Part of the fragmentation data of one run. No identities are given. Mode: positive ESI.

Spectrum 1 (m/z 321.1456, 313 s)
mz,intensity
125.095,469
170.120,254
171.115,230
189.112,515
193.116,238
214.747,230
215.177,230
225.014,230
227.057,423
245.068,507
246.084,277
263.079,999
301.072,277
321.145,761

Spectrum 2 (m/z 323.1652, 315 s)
mz,intensity
107.048,206
133.061,120
151.080,148
161.060,333
168.076,141
170.075,120
175.077,117
176.085,233
177.092,244
251.108,127
259.168,230
303.234,120
321.206,251
323.165,999

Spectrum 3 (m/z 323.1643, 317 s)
mz,intensity
127.001,81
151.070,79
151.091,98
176.084,137
177.087,151
183.101,91
189.072,86
259.171,115
277.152,84
280.125,81
307.160,79
321.168,96
321.204,259
323.165,999

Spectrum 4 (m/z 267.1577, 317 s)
mz,intensity
99.081,192
109.100,159
195.141,165
211.129,159
219.141,165
221.112,238
224.194,218
239.206,179
243.093,159
249.217,212
250.186,179
251.164,179
251.208,165
267.156,999

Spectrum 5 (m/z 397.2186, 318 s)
mz,intensity
112.091,213
121.060,206
167.099,228
177.096,220
181.110,294
183.104,198
189.129,213
191.111,228
208.108,330
247.094,242
316.159,213
377.271,213
395.192,309
397.217,999

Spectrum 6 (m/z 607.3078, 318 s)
mz,intensity
191.104,320
238.101,336
305.166,291
319.115,283
335.188,283
427.352,358
518.747,276
567.229,373
571.342,283
589.345,343
604.380,380
605.329,350
605.393,403
607.309,999

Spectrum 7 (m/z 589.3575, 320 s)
mz,intensity
139.076,414
167.141,450
187.106,396
203.134,495
227.130,999
259.159,423
385.233,468
429.251,432
553.338,396
571.351,999
572.350,558
575.309,378
587.259,423
587.338,594

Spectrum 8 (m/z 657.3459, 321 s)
mz,intensity
171.098,287
189.110,263
225.115,197
227.130,999
228.133,185
340.112,252
397.221,319
415.238,389
451.231,291
469.245,665
470.242,268
621.333,378
639.343,527
655.314,220

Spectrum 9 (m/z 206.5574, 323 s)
mz,intensity
95.086,175
105.033,999
106.040,140
160.992,169
162.058,88
165.110,181
179.002,356
180.007,210
195.047,251
196.990,175
197.014,538
197.049,240
198.020,175
204.054,152

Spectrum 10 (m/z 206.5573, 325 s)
mz,intensity
78.093,123
97.989,123
105.033,999
106.039,224
111.117,118
137.147,32
147.083,107
160.991,230
179.003,272
195.055,192
197.012,134
204.051,134

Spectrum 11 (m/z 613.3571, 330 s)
mz,intensity
163.111,380
175.074,445
227.127,812
228.131,387
253.155,400
369.232,999
387.245,670
388.245,348
425.252,632
595.347,548
610.347,354
611.266,342
611.319,516
613.356,541

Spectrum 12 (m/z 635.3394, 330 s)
mz,intensity
113.099,113
125.094,125
229.144,141
244.119,116
249.109,194
257.198,127
337.106,349
349.198,155
351.215,116
409.215,155
451.934,125
632.385,116
633.319,122
635.342,999

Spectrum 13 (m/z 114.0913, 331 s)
mz,intensity
87.520,37
94.452,183
96.081,165
114.090,999

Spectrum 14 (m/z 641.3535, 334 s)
mz,intensity
189.114,336
227.127,524
251.138,336
283.186,491
397.219,827
415.233,401
427.202,393
453.245,999
454.247,410
623.278,344
623.346,966
638.341,336
639.343,950
641.356,532

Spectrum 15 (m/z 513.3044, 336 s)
mz,intensity
131.089,306
155.107,343
197.136,253
239.221,261
305.183,291
383.682,306
402.223,253
439.331,283
467.262,999
468.257,320
469.262,276
493.330,261
511.335,738
513.309,515

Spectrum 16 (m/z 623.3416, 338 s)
mz,intensity
168.112,255
183.102,488
189.109,330
227.128,315
292.944,285
389.213,278
415.226,270
482.168,270
540.002,285
620.393,338
621.326,263
621.361,398
621.401,285
623.335,999

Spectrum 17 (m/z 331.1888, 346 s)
mz,intensity
149.062,788
173.101,788
215.025,657
243.174,631
255.229,657
259.138,815
271.103,841
274.131,683
274.154,631
275.200,815
313.243,999
314.200,710
321.150,894
322.160,788

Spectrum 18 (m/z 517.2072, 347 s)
mz,intensity
125.096,278
127.037,278
149.063,999
150.063,285
153.097,270
179.109,248
231.118,255
239.178,255
293.200,248
307.119,398
307.173,383
307.197,285
317.275,248
452.277,263

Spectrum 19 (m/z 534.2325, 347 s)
mz,intensity
123.119,229
149.062,999
153.052,259
174.985,247
193.084,558
224.170,194
298.161,206
307.119,488
308.128,200
347.215,382
351.150,200
359.187,212
365.137,223
531.334,223

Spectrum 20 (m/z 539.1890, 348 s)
mz,intensity
162.135,74
177.136,80
183.064,74
207.133,80
227.126,70
256.179,86
327.138,72
331.185,92
347.104,76
395.225,76
523.359,82
537.287,127
537.349,232
539.189,999

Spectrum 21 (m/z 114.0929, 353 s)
mz,intensity
97.065,190
114.094,999

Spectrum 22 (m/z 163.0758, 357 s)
mz,intensity
91.059,166
105.032,430
106.035,180
163.078,999

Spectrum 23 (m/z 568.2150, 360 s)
mz,intensity
94.076,177
149.059,999
150.061,300
193.085,416
194.086,146
341.104,362
343.225,159
359.108,172
369.242,146
385.127,159
531.244,146
551.193,146
551.333,150
565.292,186

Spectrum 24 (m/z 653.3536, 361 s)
mz,intensity
241.211,225
254.034,245
287.174,238
309.166,318
387.248,225
437.176,251
437.213,496
467.319,476
496.298,238
501.359,232
521.408,271
649.388,245
651.326,232
653.346,999

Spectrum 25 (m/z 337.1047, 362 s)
mz,intensity
111.083,198
133.064,185
169.118,246
173.153,157
217.144,164
222.039,185
245.155,280
283.186,205
288.147,219
293.049,192
319.204,198
320.286,185
335.215,383
337.103,999

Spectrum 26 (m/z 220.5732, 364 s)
mz,intensity
105.034,999
105.080,112
106.038,192
160.990,192
161.096,761
162.099,172
163.077,205
192.182,212
197.008,304
199.964,172
203.109,165
209.062,212
215.023,384
219.032,159

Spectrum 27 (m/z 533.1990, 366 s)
mz,intensity
149.071,391
160.996,339
163.076,469
213.114,434
357.227,348
361.182,408
362.128,999
364.130,330
381.100,452
396.699,374
399.108,321
503.136,365
531.327,330
531.368,374

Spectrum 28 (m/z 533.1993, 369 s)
mz,intensity
99.134,285
123.082,339
183.095,294
217.194,277
302.122,277
319.695,294
327.180,357
362.125,999
364.125,321
399.114,544
421.242,303
450.297,285
503.139,339
507.515,384

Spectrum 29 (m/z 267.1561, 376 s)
mz,intensity
95.090,194
97.053,164
170.015,224
195.144,224
195.175,313
209.100,149
213.122,179
217.118,231
233.231,149
242.187,164
249.147,186
251.246,142
265.102,194
267.158,999

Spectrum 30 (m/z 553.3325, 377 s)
mz,intensity
95.051,97
211.095,119
229.080,102
249.110,105
335.223,99
343.250,114
352.751,122
365.237,133
407.234,97
537.341,156
539.327,102
551.366,133
551.631,108
553.335,999

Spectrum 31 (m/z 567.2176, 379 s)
mz,intensity
162.139,90
165.130,87
177.080,96
229.138,90
247.206,130
270.156,99
301.261,102
347.110,133
367.260,96
395.331,90
564.354,93
565.342,181
565.374,102
567.224,999

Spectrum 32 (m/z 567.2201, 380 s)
mz,intensity
97.028,128
189.033,121
195.144,93
264.108,112
267.155,125
319.076,106
347.112,205
359.217,96
367.385,152
400.216,106
413.350,100
515.374,96
564.363,137
567.216,999

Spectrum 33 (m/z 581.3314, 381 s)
mz,intensity
85.102,311
89.058,266
97.063,237
140.038,237
140.142,244
159.078,296
167.104,274
184.072,237
223.098,274
351.223,363
384.158,252
578.329,303
579.353,451
581.335,999

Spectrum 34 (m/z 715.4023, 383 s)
mz,intensity
97.067,254
151.110,278
173.111,278
299.150,428
300.149,262
325.741,270
373.203,357
420.278,293
455.371,999
456.377,428
510.827,341
530.355,270
665.232,285
679.396,357

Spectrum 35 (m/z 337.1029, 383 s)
mz,intensity
135.084,148
135.114,148
157.120,155
213.177,244
256.873,170
273.097,126
274.180,155
282.162,148
291.252,126
309.144,170
318.884,155
335.213,259
335.255,126
337.104,999

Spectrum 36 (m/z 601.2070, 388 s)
mz,intensity
176.074,64
189.121,62
255.124,62
271.145,81
347.259,71
355.058,64
381.093,156
399.229,64
411.272,79
422.232,69
456.182,64
544.816,64
599.340,68
601.203,999

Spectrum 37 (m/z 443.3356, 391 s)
mz,intensity
85.101,164
89.065,199
103.070,179
121.101,179
125.096,174
199.151,149
209.129,174
237.027,154
239.128,159
266.252,154
356.222,154
441.317,174
441.394,164
443.333,999

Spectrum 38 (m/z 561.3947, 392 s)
mz,intensity
125.083,119
163.079,153
177.085,123
236.139,136
245.140,140
315.217,128
333.178,119
347.237,119
415.278,123
447.251,145
511.380,153
542.365,157
559.331,136
561.399,999

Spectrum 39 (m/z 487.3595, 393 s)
mz,intensity
90.060,142
109.065,151
133.087,134
161.132,146
199.100,121
249.140,129
269.165,151
353.200,134
355.287,134
413.018,134
445.253,177
451.337,134
466.408,125
487.366,999

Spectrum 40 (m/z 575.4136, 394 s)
mz,intensity
133.081,77
143.105,73
151.117,71
163.075,80
263.161,75
265.154,86
277.179,73
337.105,106
401.340,77
415.214,71
538.494,73
572.455,73
573.383,89
575.411,999

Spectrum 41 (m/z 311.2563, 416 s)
mz,intensity
95.086,131
171.118,106
212.028,78
215.805,111
219.212,90
231.071,94
245.047,111
254.143,102
268.150,82
276.103,94
293.139,98
294.292,102
309.089,86
311.254,999

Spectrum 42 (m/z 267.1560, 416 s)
mz,intensity
111.121,160
205.122,168
208.097,190
213.117,219
235.100,175
249.145,124
267.158,999

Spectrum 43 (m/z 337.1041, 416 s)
mz,intensity
165.089,250
193.124,219
204.997,187
248.218,133
263.061,187
265.201,172
289.183,234
291.188,226
299.167,125
315.154,297
319.069,195
335.147,148
335.300,148
337.105,999

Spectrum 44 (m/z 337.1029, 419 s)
mz,intensity
93.069,295
165.077,165
166.089,226
182.122,217
193.122,209
250.997,156
276.206,122
283.157,313
291.188,209
293.169,191
335.186,191
335.217,339
335.267,278
337.103,999

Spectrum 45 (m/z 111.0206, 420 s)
mz,intensity
98.510,274
99.513,327
100.012,283
108.518,999
109.502,336
109.517,292

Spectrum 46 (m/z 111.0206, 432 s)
mz,intensity
88.003,500
98.007,999

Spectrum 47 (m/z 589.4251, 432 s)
mz,intensity
95.053,183
141.086,166
174.127,200
255.162,154
261.245,166
305.009,160
317.186,177
343.207,200
411.363,308
510.795,177
573.554,183
587.358,200
587.406,194
589.430,999

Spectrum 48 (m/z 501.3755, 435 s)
mz,intensity
147.098,90
173.114,97
180.063,104
203.173,104
221.157,104
225.101,101
239.209,101
271.172,90
307.281,87
361.160,125
411.987,149
441.132,94
451.367,94
501.377,999

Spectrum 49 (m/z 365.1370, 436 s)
mz,intensity
111.081,185
151.101,227
169.074,191
239.234,150
275.204,120
281.002,108
306.141,174
336.164,108
347.181,150
363.207,114
363.271,90
365.139,999

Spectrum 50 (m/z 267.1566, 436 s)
mz,intensity
123.117,298
169.040,177
231.137,226
239.200,169
249.151,169
253.092,137
265.142,193
267.155,999

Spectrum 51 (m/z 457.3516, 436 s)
mz,intensity
167.161,124
187.130,162
189.113,143
227.116,138
257.174,157
261.123,152
274.213,133
313.279,119
325.271,119
348.210,166
417.246,157
423.354,128
454.354,157
457.347,999

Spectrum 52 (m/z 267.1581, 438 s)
mz,intensity
137.096,170
267.157,999

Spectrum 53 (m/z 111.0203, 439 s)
mz,intensity
98.962,678
100.004,999
102.050,571

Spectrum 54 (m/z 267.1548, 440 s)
mz,intensity
85.105,291
97.065,218
151.944,372
167.109,345
186.980,300
206.076,54
208.142,291
209.115,173
228.234,200
233.164,200
249.104,173
249.126,182
251.236,227
267.155,999

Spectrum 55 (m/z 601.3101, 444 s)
mz,intensity
211.127,161
215.045,172
260.030,389
281.152,189
315.097,433
316.103,544
331.228,166
443.182,289
483.332,166
499.236,228
527.247,228
545.245,300
598.224,172
601.315,999

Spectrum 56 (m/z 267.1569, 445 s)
mz,intensity
127.073,221
153.132,136
205.196,100
212.224,257
232.138,171
233.152,107
249.122,143
249.148,114
260.969,107
264.967,107
265.005,136
267.157,999

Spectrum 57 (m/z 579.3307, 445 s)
mz,intensity
180.989,446
195.144,269
235.000,338
244.983,500
250.098,254
262.996,999
337.110,277
339.275,246
349.178,238
405.336,254
449.194,645
505.256,246
577.406,768
579.323,315

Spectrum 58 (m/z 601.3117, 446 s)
mz,intensity
123.086,32
179.066,39
207.098,35
233.201,38
259.032,83
277.193,33
315.098,197
437.259,31
467.308,36
471.188,36
499.250,36
527.235,50
545.248,40
601.311,999

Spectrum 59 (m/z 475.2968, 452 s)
mz,intensity
133.102,208
162.134,202
183.122,178
251.042,643
251.214,215
289.176,178
307.109,257
325.132,190
363.168,999
365.190,202
403.742,190
419.230,447
420.237,374
475.302,306

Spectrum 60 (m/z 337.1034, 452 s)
mz,intensity
122.160,127
123.115,260
188.142,106
191.189,176
219.221,260
239.237,141
249.141,204
269.051,246
293.145,197
293.189,134
303.307,204
337.107,999

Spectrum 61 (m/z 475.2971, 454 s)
mz,intensity
176.826,174
189.159,186
251.046,999
267.124,174
297.814,174
307.108,436
321.307,180
345.202,209
363.172,674
377.714,192
390.196,226
419.231,459
457.325,186
475.299,424

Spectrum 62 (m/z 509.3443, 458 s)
mz,intensity
97.104,131
193.180,197
195.062,127
195.119,131
209.126,131
213.163,118
223.169,131
227.132,127
285.329,131
313.280,110
356.757,101
493.417,241
495.421,118
509.345,999

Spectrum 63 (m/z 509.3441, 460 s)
mz,intensity
89.058,194
125.060,268
127.149,231
249.151,209
281.142,209
284.179,201
337.106,224
339.293,261
351.174,201
406.150,231
468.057,231
493.412,320
507.343,380
509.350,999

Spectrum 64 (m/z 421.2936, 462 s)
mz,intensity
97.104,143
115.080,182
133.087,188
185.136,143
217.124,182
231.044,143
272.048,227
277.157,169
281.053,143
378.706,188
405.354,266
414.932,162
419.248,149
421.299,999

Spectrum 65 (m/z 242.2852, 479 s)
mz,intensity
162.104,138
205.082,138
207.135,187
207.823,49
223.133,292
226.177,162
242.288,999

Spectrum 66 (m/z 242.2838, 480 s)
mz,intensity
182.083,182
242.283,999

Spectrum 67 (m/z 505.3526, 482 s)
mz,intensity
117.962,254
131.084,159
141.053,214
179.182,214
215.130,190
223.124,198
234.129,182
249.119,230
273.024,198
404.334,206
447.377,246
503.275,174
503.370,333
505.353,999

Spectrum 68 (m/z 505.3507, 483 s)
mz,intensity
95.051,188
113.057,106
175.148,147
207.944,76
208.087,147
237.005,94
298.278,129
303.137,212
315.267,118
443.317,135
489.516,76
503.257,123
503.373,106
505.349,999

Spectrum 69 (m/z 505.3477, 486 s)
mz,intensity
121.016,124
217.144,79
237.036,70
249.114,100
249.141,120
284.330,95
433.357,79
480.722,54
487.346,100
488.257,112
500.326,54
501.534,83
503.315,116
505.349,999

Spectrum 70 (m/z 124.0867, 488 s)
mz,intensity
107.059,219
124.088,999

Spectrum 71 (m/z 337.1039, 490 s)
mz,intensity
210.216,194
239.070,131
256.159,160
268.297,86
279.239,211
282.162,108
285.150,34
317.147,148
319.176,114
325.231,34
333.820,80
334.079,68
335.255,154
337.104,999

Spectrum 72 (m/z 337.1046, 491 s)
mz,intensity
167.089,58
173.151,116
211.106,109
234.169,127
277.289,73
316.357,73
335.182,65
337.106,999

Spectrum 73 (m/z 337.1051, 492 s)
mz,intensity
110.059,97
127.826,23
179.001,109
192.085,66
233.107,120
256.248,54
288.212,101
317.052,97
319.923,86
334.101,51
334.235,66
335.142,66
335.192,152
337.105,999

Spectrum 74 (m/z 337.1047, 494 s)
mz,intensity
135.116,122
191.194,117
207.144,122
245.234,102
250.041,127
298.316,112
335.177,107
335.248,54
337.106,999

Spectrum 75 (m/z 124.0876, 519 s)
mz,intensity
83.060,64
124.088,999

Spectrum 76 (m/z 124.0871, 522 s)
mz,intensity
123.073,66
123.088,76
123.861,62
123.947,27
123.969,57
124.038,57
124.087,999
124.120,69

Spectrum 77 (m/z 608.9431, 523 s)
mz,intensity
81.032,309
115.112,944
117.092,844
153.095,363
173.154,999
185.136,336
233.172,463
301.220,372
302.202,327
388.287,363
429.280,336
544.403,463
598.459,345
608.952,718

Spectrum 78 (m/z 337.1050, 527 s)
mz,intensity
171.008,147
237.109,158
241.122,107
335.390,45
337.103,999

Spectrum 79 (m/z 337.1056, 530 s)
mz,intensity
111.117,210
147.163,43
153.090,188
192.099,174
207.198,188
319.151,145
333.290,80
335.148,224
335.195,145
335.230,130
337.105,999

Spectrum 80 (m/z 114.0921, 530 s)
mz,intensity
114.069,245
114.091,999

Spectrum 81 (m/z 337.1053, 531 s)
mz,intensity
97.104,300
200.959,254
259.176,136
293.186,227
301.181,118
319.193,182
319.282,209
325.252,345
335.189,173
337.103,999

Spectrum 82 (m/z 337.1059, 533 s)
mz,intensity
174.987,122
221.231,144
321.178,158
333.988,137
335.193,158
337.107,999

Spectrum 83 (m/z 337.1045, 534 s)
mz,intensity
190.906,82
248.030,139
291.164,107
307.051,133
319.222,145
321.132,171
321.314,95
322.164,82
335.183,107
337.106,999

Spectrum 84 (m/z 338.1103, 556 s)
mz,intensity
101.079,749
148.883,187
207.178,874
333.896,687
336.211,999
338.110,718

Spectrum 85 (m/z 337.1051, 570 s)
mz,intensity
101.058,107
208.009,53
231.103,57
255.133,122
279.135,80
310.237,88
335.180,92
335.213,103
337.103,999

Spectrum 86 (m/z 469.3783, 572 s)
mz,intensity
185.051,148
190.905,305
208.915,213
218.925,111
226.150,55
287.177,250
316.891,166
432.668,55
448.016,130
467.138,166
467.293,176
467.444,240
469.373,999

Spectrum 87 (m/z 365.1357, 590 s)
mz,intensity
101.059,191
208.892,145
228.204,46
243.102,221
249.154,198
277.179,160
299.145,153
335.146,153
346.954,130
346.991,107
347.184,130
349.206,297
363.183,153
365.136,999

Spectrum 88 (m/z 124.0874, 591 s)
mz,intensity
123.091,218
124.036,78
124.088,999
124.120,62

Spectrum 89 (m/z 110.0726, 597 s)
mz,intensity
93.046,280
110.070,999

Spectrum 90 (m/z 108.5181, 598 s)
mz,intensity
91.006,878
98.015,787
100.016,999

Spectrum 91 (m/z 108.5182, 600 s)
mz,intensity
77.999,759
87.006,579
89.005,999
90.950,639
95.016,639
96.009,879
96.055,579
96.121,939
98.013,859
98.113,619
98.960,779
101.012,699
106.013,639
107.018,559

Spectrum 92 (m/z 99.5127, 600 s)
mz,intensity
74.905,490
75.957,353
79.982,372
80.939,470
86.948,450
87.004,666
88.006,705
88.023,999
90.005,568
91.008,588
96.996,548
97.025,744
97.956,490

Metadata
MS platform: maXis
Method: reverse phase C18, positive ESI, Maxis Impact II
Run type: blank
Title: Lululemon clothes study
